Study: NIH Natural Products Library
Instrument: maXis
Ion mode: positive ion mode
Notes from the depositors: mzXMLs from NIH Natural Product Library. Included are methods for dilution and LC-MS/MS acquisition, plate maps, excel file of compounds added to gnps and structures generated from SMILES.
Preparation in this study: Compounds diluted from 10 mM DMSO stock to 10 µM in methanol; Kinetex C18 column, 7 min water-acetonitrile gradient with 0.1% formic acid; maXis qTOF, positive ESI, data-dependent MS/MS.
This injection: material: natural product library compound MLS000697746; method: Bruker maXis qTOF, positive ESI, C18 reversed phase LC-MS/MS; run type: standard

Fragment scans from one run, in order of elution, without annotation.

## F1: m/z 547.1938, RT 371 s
<moz>198.9898 371.1678 286.7994 105.0364 372.1711 376.2136 545.1577 297.1923 301.1359 219.0985 435.1717 468.1286 487.3335 415.8686 415.0004 449.1198 391.2897 300.1124 300.8196 397.2690 545.4086</moz>
<I>999 859 824 789 789 701 666 648 614 596 596 578 578 561 491 473 403 386 386 368 351</I>

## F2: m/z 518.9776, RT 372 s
<moz>271.0701 272.0760 132.9927 245.7463 453.0803 144.0182 345.8381 159.0995 133.0341 143.0161 237.0021 273.0774 422.2035 105.9152 402.1750 273.9528 289.0895 482.1842 258.9129 289.0043 248.2988 516.3464 234.0119 322.0591 188.0188 458.1101 201.1460 276.8461 419.1704 371.1501 99.0140 268.8020 423.1282 271.1107 406.3487 424.2958</moz>
<I>999 424 91 88 83 79 78 73 71 71 71 71 71 69 69 67 67 67 66 66 64 64 62 62 61 59 57 57 57 56 54 54 54 52 52 52</I>

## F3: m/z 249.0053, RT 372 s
<moz>105.0352 106.0363 149.0509 150.0586 176.0600 98.0952 233.0964 107.0345 106.9089</moz>
<I>999 116 103 93 89 81 74 70 46</I>

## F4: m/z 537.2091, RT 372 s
<moz>513.5913 319.8911 260.9762 287.0513 270.0925 134.9971 313.2233 259.1051 233.0933 193.0379 230.1944 370.2036 259.9002 478.7639 516.3555 308.0423 363.9159 371.1684 171.0261 197.0767 289.1701 326.9925 505.1824 535.4882 478.0892 291.2349 478.9730 499.1347 497.7084 477.4627 273.0772</moz>
<I>999 965 913 861 758 741 741 706 689 672 655 620 603 603 586 551 500 500 482 482 482 482 482 482 465 448 448 396 276 190 86</I>

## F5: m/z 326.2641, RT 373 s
<moz>186.2248 184.2040 185.2103 187.1465 324.2379 199.0411 185.0261 188.1307 251.1231 283.1437 245.0697</moz>
<I>999 554 488 456 413 380 358 358 337 304 130</I>

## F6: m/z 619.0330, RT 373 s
<moz>577.3384 110.9405 307.1557 217.0497 171.1042 179.0595 240.1192 167.1030 523.0979 373.1582 381.1591 414.0923 243.9555 579.3079 247.1961 430.8930 184.9801 235.0025 363.1759 372.1696 581.3391 409.1378 503.1312 537.4012 371.1602 505.1153 590.5989 617.4069 340.8742 311.3873 298.7311</moz>
<I>999 954 864 656 626 626 626 611 611 596 596 596 551 536 522 522 507 507 507 507 492 447 447 417 403 388 373 343 313 149 75</I>

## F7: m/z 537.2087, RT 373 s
<moz>385.1992 534.3559 287.0419 219.0129 289.2176 222.1521 224.7912 504.2927 301.8905 173.0153 534.8345 347.8695 522.1425 109.1014 414.9637 282.2803 211.0920 268.0488 389.2528 419.1705 287.1667 307.9830 308.8778 493.3401 420.1939 533.1925 289.1465 401.0184 372.1708 421.4065 272.9260 447.0720 371.1579 187.9725 534.8713 144.0457</moz>
<I>999 762 730 714 714 698 682 682 650 634 619 603 571 555 555 539 523 523 508 492 476 476 460 460 444 444 428 428 412 397 365 317 270 254 190 79</I>

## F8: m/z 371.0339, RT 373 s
<moz>268.2583 142.1660 106.0853 187.1520 207.1805 121.1106 240.9434 324.3256 246.7895 186.0048 241.1844 169.0330 249.9323 230.0013 303.1783 132.0877 143.1597 369.2891 261.2496 299.1132 250.8393 366.9063</moz>
<I>999 615 571 560 516 494 472 439 428 406 406 373 373 362 318 307 307 285 274 274 241 55</I>

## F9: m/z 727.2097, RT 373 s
<moz>641.3367 556.3483 287.1446 156.0863 254.8999 438.1950 479.2432 713.9119 703.6431 678.6025 703.6801 371.8867 316.1715 371.1659 399.1811 594.1691 306.8454 642.4167 725.3749 281.1078 500.8482 385.1758 322.2592 642.3370 178.1100 419.2234 199.0936 271.0878 357.1364 602.2985 373.1736 271.1501 463.2492 205.0517 491.1852 543.0820</moz>
<I>999 792 719 670 646 633 621 560 548 524 524 512 500 500 500 500 487 487 487 475 475 463 451 451 439 439 426 426 426 426 414 402 402 390 390 390</I>

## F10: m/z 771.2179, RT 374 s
<moz>451.5396 227.0707 401.1579 328.8920 350.8641 245.0916 705.0165 399.8709 176.0680 304.0106 327.1942 557.1514 651.4731 382.9448 769.0737 434.9472 262.8993 371.1579 481.7124 267.1795 549.2076 399.1752 653.5525 546.1243 671.2139 429.8732 537.4013 728.4873 766.4928 316.1892 507.1438 749.5609 760.7839 519.0826 743.1123 336.8223</moz>
<I>999 961 922 903 865 845 845 826 730 730 730 730 730 711 711 692 672 653 634 615 615 596 596 576 576 557 557 557 557 538 519 519 519 500 500 480</I>

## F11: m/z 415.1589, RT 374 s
<moz>372.1683 159.1020 175.1396 295.2669 107.9734 143.0811 371.1617 196.1140 323.1244 388.3737 370.2343 399.2269 372.4550 413.2990 159.0016</moz>
<I>999 953 931 908 817 817 817 794 772 749 726 500 341 341 114</I>

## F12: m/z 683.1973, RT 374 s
<moz>598.3187 271.1501 654.3469 451.3705 583.3083 341.8708 657.0781 288.1557 597.3171 485.0687 612.4765 681.4675 215.1013 187.0976 311.2961 155.0685 182.9017 259.1115 301.1509 186.0944 371.1516 437.0292 465.8101 525.1028 601.1366 676.7632 134.0668 315.1778 408.3171 454.8232 674.5025 127.0383 331.1844 419.1786 425.1613 611.3245</moz>
<I>999 588 588 566 566 555 522 510 510 488 488 488 477 466 455 444 433 411 411 400 388 388 388 377 377 377 366 366 366 366 366 355 355 355 355 355</I>

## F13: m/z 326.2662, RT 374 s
<moz>126.0464 141.0032 147.0748 187.0213 174.9106 261.1435 105.0689 119.0822 110.9741 186.2217 310.3346 188.0871 186.8336</moz>
<I>999 830 722 691 630 630 615 522 461 430 430 246 200</I>

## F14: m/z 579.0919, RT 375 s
<moz>301.1402 302.1444 303.1485 245.0738 246.0835 208.1413 212.8625 227.9414 152.9395 300.8644 189.0245 520.3069 133.0685 291.1909 342.1543 108.1162</moz>
<I>999 156 117 70 51 48 48 46 45 45 43 43 43 42 42 40</I>

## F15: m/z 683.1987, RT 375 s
<moz>133.0525 598.3355 179.8221 586.9385 615.7368 171.0652 577.1241 405.1667 681.0157 180.0837 681.5300 375.1795 309.2312 518.0576 597.3148 600.3513 214.1217 175.9519 199.0985 516.5637 407.2642 565.7864 649.1082 679.4584 243.1162 372.1555 566.5442 435.2088 155.0661 220.9287 227.1158 367.8181 414.8016 538.3984 612.8757 419.1828</moz>
<I>999 948 931 863 846 830 830 813 813 795 779 762 745 745 745 745 711 694 694 694 677 660 660 643 626 610 610 592 575 575 575 575 575 575 575 559</I>

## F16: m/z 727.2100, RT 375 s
<moz>139.0837 664.8867 496.3686 127.0675 371.1537 127.0338 388.1424 214.1188 215.0941 550.0616 140.0736 301.1471 133.9793 271.1567 331.1627 439.1539 128.9477 549.1891 199.0094 273.1350 259.1116 595.3390 641.3416 551.2012 580.7156 296.1192 302.1396 375.1917 681.4780 532.6229 199.0936 312.6918 427.2528 552.8098 373.1237 413.0685</moz>
<I>999 876 841 806 754 736 736 701 701 701 683 683 666 666 666 666 648 631 614 614 596 578 578 543 543 526 526 526 526 508 473 473 473 421 351 333</I>

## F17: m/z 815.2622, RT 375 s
<moz>537.3920 538.3957 539.3866 301.1394 540.4059 371.1672 538.3256 689.9575 539.4859 144.9704 315.1885 439.1455 809.9673 537.1953 302.1534 107.9714 538.1445 519.8484</moz>
<I>999 485 113 73 63 58 56 53 52 46 46 45 44 43 42 41 41 40</I>

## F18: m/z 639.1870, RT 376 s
<moz>361.1887 553.2916 362.1930 306.8943 622.1241 361.2329 95.0772 127.0405 302.1707 513.3120 614.6310 246.1084 532.7607 243.1108 570.2928 107.9362 301.1382 375.1969 514.2728 200.1002 331.1664 343.1707 359.1440 609.7853 617.6644 297.0481 289.1233 449.4487 540.4277 554.3047 205.9105 274.2857 287.1451 637.3521 133.9792 170.0853</moz>
<I>999 488 372 283 269 260 228 223 223 223 223 218 214 204 204 200 200 200 195 190 190 190 190 190 190 186 181 181 181 181 176 176 176 176 172 172</I>

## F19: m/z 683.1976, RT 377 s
<moz>155.0709 657.4147 156.0721 216.0890 336.9536 163.1110 420.2182 644.8547 243.1169 271.1533 372.1471 419.2283 408.3411 435.3913 199.0879 199.1131 277.0945 295.1403 365.1318 436.2306 303.1434 186.0889 331.1662 681.0464 215.0954 244.1203 291.9758 444.1183 595.0376 357.1494 372.1628 402.1989 405.1860 218.8626 371.1501 383.1511</moz>
<I>999 931 862 844 827 758 758 758 706 706 706 706 689 689 672 672 672 672 672 672 655 637 637 637 620 620 620 620 620 603 603 603 603 586 586 586</I>

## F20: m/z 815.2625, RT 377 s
<moz>537.3951 538.3956 539.3869 301.1392 540.4043 229.8895</moz>
<I>999 218 122 51 51 43</I>

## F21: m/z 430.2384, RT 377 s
<moz>311.2904 312.2941 324.3195 207.9374 155.0486 135.1127 286.0883 301.1370 309.2871 151.1235 145.0183 311.2047 294.2861 385.1874 255.1159 138.9850</moz>
<I>999 330 206 126 109 104 99 99 99 97 92 92 75 75 73 70</I>

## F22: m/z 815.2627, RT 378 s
<moz>537.3965 538.3958 539.3867 301.1436 276.0287 487.3154 421.2101 456.1355 419.1988 221.0262 278.8897 484.2272 174.0193 577.0424 459.7942 672.8542 265.9641 591.0534 120.9835 395.3905 438.8867 264.9361 587.1165 813.5278 422.8538 487.7460 415.2067 532.4894 535.3867 371.1619</moz>
<I>999 427 106 100 82 65 63 63 61 57 57 57 56 56 53 52 51 51 50 50 50 48 47 47 46 43 42 42 42 40</I>

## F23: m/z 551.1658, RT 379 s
<moz>465.2442 156.0789 171.0654 287.1528 199.0969 542.0345 215.0871 214.1363 112.0439 127.0443 141.8862 419.0932 227.1313 544.6650 312.1817 184.0745 417.7335 431.9478 110.9637 140.0053 186.0851 132.9125 136.9350 416.0267 125.0630 155.0684 113.0468 426.2456 493.2784 523.3030 322.3772 370.9587 371.1695 415.1139 140.9182 188.0626</moz>
<I>999 590 414 355 309 280 259 230 226 226 226 226 209 209 205 201 201 201 197 197 197 192 192 184 180 180 176 176 176 176 171 171 171 171 167 167</I>

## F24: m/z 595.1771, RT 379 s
<moz>303.1403 155.0711 142.0616 158.9615 371.1669 188.0653 591.9688 347.1663 213.1124 509.2583 199.0886 276.1447 592.3854 315.1788 563.9749 156.0765 259.1117 331.1682 388.7583 570.7826 262.0997 502.0652 510.2818 441.8441 542.4285 139.0720 437.2083 500.4832 586.1481 120.9442 365.0864 184.1096 318.8030 357.1397 374.1587 200.0890</moz>
<I>999 933 893 693 666 653 653 640 613 613 586 573 573 546 533 506 506 506 506 506 480 480 480 466 466 453 453 453 453 440 440 426 426 426 426 413</I>

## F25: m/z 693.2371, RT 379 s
<moz>371.1520 419.1741 554.7911 184.9044 683.4747 360.0499 107.9693 294.1638 431.1246 678.3903 181.0600 503.5736 506.5705 227.0798 358.0775 614.6410 566.1559 443.2090 455.9787 476.8109 648.9410 435.0345 507.1574 563.9938 690.4544 691.3856 371.6797 407.8268 312.3681 369.3109 293.0415 691.7258 420.2144 301.1441</moz>
<I>999 911 705 661 647 603 573 558 558 544 485 456 456 441 441 441 426 412 412 412 397 382 382 367 353 353 309 294 279 220 191 176 147 132</I>

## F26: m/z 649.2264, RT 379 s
<moz>371.1597 378.7403 372.1902 457.1184 639.2882 460.7169 606.3745 156.9504 370.1579 599.8347 482.1321 646.1655 436.9504 398.1223 645.4321 647.4866 479.0299 482.3244 175.9519 641.8420 111.0413 454.9041 123.0127 454.4245 384.8206 545.8594 373.1623 426.1306 573.5724 237.9622 516.7448 630.0224 632.1373 512.1268 371.2846 622.4520</moz>
<I>999 906 581 581 581 569 569 534 511 500 488 465 453 441 430 430 418 407 395 395 383 383 372 372 360 360 348 325 314 302 302 302 302 290 279 279</I>

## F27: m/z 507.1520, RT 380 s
<moz>505.3381 421.2220 261.1147 383.1564 259.1181 355.8551 371.1543 171.0584 302.8735 372.1556 172.0689 423.2062 232.0918 301.1200 310.0964 461.1583 155.0697 172.0324 435.2378 168.8831 227.1188 156.0686 460.2001 437.1626 381.1982 337.8094 341.6576 420.1859 353.1945 422.2282 504.3332 128.9997 164.1065 369.1783 423.8739 383.6736</moz>
<I>999 898 811 753 709 709 652 623 623 608 594 594 579 579 579 579 550 550 550 521 521 492 478 449 434 420 420 391 376 376 376 362 362 362 348 333</I>

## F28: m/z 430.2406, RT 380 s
<moz>311.2945 216.9355 371.1711 258.9259 309.3118 312.2626 307.2745 372.1748 425.3052 351.9985 341.1353 312.3009 311.7950 297.1476 302.0636</moz>
<I>999 370 335 300 259 259 245 245 217 189 182 168 161 154 70</I>

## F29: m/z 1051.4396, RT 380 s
<moz>537.3904 538.3929 539.3988 436.2725 158.9716 371.1619 499.1084 862.4613 535.3871 854.6061 327.9292 416.8634 540.3956 747.2635 206.1820 331.1881 245.1072 371.1949 381.1205 323.1639 393.8805 782.2888 701.7336 776.7764 409.1663 660.0510 444.2151 418.9262 901.2962 382.2092 537.0325 345.7939 439.1456 1033.3214 372.1441 717.1438</moz>
<I>999 388 142 117 97 93 93 85 83 79 75 75 73 69 67 67 65 65 65 63 63 63 61 61 59 59 57 53 53 51 51 49 49 49 47 47</I>

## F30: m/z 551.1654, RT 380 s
<moz>465.2407 425.2206 199.0920 171.0620 215.0878 243.1357 117.9598 127.0316 188.0626 287.1537 451.2481 141.0529 160.8163 186.0903 313.1697 478.3985 135.0804 549.3152 319.9341 135.0041 140.0784 302.8735 98.0381 503.2343 160.1205 183.0956 229.0967 476.3721 507.3009 119.8872 106.8719 173.0651 247.0742 331.1592 465.1919 227.1248</moz>
<I>999 707 663 636 636 566 486 469 469 459 442 415 407 398 389 389 380 380 371 363 363 363 345 345 327 327 327 327 327 318 309 301 301 301 292 283</I>

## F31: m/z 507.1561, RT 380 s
<moz>171.0619 142.0640 422.2185 113.1273 127.0383 505.3316 208.0208 156.0839 155.0694 117.0882 143.0550 266.0422 373.1815 259.1085 241.0794 327.1727 243.1202 421.2132 200.1003 366.2853 371.1664 435.1467 295.1440 442.1956 463.2322 385.1057 435.2297 443.3515 173.0703 300.1192 332.3627 396.2224 158.9615 230.1040 336.0376 381.1948</moz>
<I>999 794 607 548 548 539 509 500 490 480 480 470 470 460 451 451 441 441 431 431 431 431 411 401 401 392 392 382 352 343 343 343 333 333 333 333</I>

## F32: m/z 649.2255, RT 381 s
<moz>174.0536 387.1511 330.1205 120.0834 423.1448 371.1964 375.1603 223.9774 565.1273 382.8982 349.1441 365.1625 297.3158 561.3217 311.2295 541.4138 337.1476 373.2815 345.2021 147.0773 509.2977 540.3816 606.4243 642.7702 177.0492 245.8619 646.6564 314.2176 598.0422 378.7037 309.1648 640.3907 371.2462 565.1998</moz>
<I>999 953 859 827 812 765 765 749 749 702 687 687 656 625 609 609 593 593 546 531 531 515 484 468 453 406 406 390 390 297 266 219 187 187</I>

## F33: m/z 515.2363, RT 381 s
<moz>143.0189 105.0078 117.0171 278.9166 371.1465 227.1248 415.2355 133.0296 360.1481 387.1472 513.4203 372.1671 401.1905 243.0147 128.9523 513.2534 490.1803 226.9539 371.1792 475.4863 389.1666</moz>
<I>999 321 302 271 271 265 253 247 234 234 234 222 222 210 204 197 185 179 166 160 62</I>

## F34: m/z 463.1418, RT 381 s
<moz>150.9548 172.0507 457.1907 199.0915 243.0612 439.1456 147.1159 244.1702 383.1545 189.0410 241.9455 305.0770 260.0031 348.2818 384.1572 385.2948 282.7354 217.1056 337.1635 401.1649 354.0853 378.1943 301.7869 186.0890 401.3215 420.1819 249.0868 437.1891 339.0433 419.1747 440.1681 113.0215 324.2776 377.2062 457.9059 408.9731</moz>
<I>999 980 980 961 941 941 922 903 884 865 865 865 845 845 845 826 807 788 788 788 769 769 749 711 711 692 673 653 634 634 634 596 557 557 557 538</I>

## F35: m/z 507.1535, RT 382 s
<moz>421.2182 371.1497 243.1257 139.1353 204.0413 424.1566 383.1577 505.2274 223.9803 311.0117 144.0398 102.9257 171.0659 227.1248 216.0950 110.0350 144.0873 291.9930 145.1095 248.0951 316.1928 215.0926 259.1153 246.0491 505.3795 194.0237 297.9853 381.1981 442.2080 142.0589 504.3417 205.0147 160.8440 335.0422 372.1440 463.2878</moz>
<I>999 652 591 581 581 550 540 530 520 520 510 500 500 500 479 469 459 459 449 449 449 438 438 428 428 418 418 408 408 398 398 387 377 377 377 377</I>

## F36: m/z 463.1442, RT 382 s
<moz>304.0974 401.1620 278.0198 337.1621 440.2390 378.1925 169.0978 109.1056 101.1284 156.0739 219.0719 193.0131 227.9684 369.0788 331.1591 201.0050 217.0880 383.2994 402.1712 284.8309 365.1378 386.3056 437.1791 139.8287 227.0678 338.1715 375.0986 245.9987 420.1695 419.1739 399.1276 215.0868 254.7506 277.0847 326.2050 273.9793</moz>
<I>999 885 733 721 682 619 607 594 556 544 544 518 518 518 506 493 493 468 468 455 455 455 455 443 443 443 417 404 404 392 367 354 354 354 354 341</I>

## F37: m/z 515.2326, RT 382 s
<moz>143.0153 115.0238 133.0341 194.1983 314.8529 316.8549 345.2426 265.9837 508.7049 145.0136 161.0295 301.0854 103.0226 373.1622 489.1320 108.9726 429.1597 371.1618 419.1665 120.0005 178.0384 192.9412 372.1613 481.0052 226.2139 377.3724 513.3976 307.2221 468.7961 144.1568 360.4012 420.1226</moz>
<I>999 733 693 693 639 599 586 559 559 546 533 533 519 506 506 493 466 453 440 426 426 426 426 400 333 320 306 293 280 186 67 67</I>

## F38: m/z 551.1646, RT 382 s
<moz>313.1804 505.1201 95.0171 199.0950 288.9334 387.1393 142.0616 410.8871 156.0718 127.0338 453.9494 270.9765 283.2543 531.9204 298.1330 324.2596 132.9882 108.0872 263.1737 324.9265 495.9652 371.1695 344.1341 330.9636 534.2364 338.8160 508.9114 148.9320 491.2427 263.2028 473.3447 549.3617 461.0287 301.1234 363.1874 264.9493</moz>
<I>999 775 671 671 656 656 641 641 626 611 582 567 567 567 552 552 537 522 507 507 492 462 432 417 403 388 388 373 358 343 313 313 268 224 209 149</I>

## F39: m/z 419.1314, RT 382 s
<moz>209.1130 289.2210 352.9363 276.9986 335.1912 100.0027 300.0640 127.0383 321.1277 138.1581 251.7954 191.0026 172.0607 270.9962 295.7494</moz>
<I>999 965 864 779 779 745 728 694 694 677 677 660 542 373 220</I>

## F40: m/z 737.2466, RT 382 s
<moz>406.1724 671.0696 107.9672 372.1747 578.3392 598.1151 735.1044 172.9263 301.1337 533.0961 629.2333 429.1247 371.1618 469.2055 494.7566 399.8555 735.4526 414.8178 308.0285 387.1236 537.3881 554.2333 586.7360 636.3526 289.8950 667.0541 652.0220 226.9418 322.2593 735.2123 553.2919 607.7032 541.7565 716.6215 704.0182</moz>
<I>999 999 854 799 799 708 708 654 654 618 618 582 563 545 545 527 527 509 491 491 491 491 473 473 454 454 436 418 382 345 327 309 291 291 273</I>
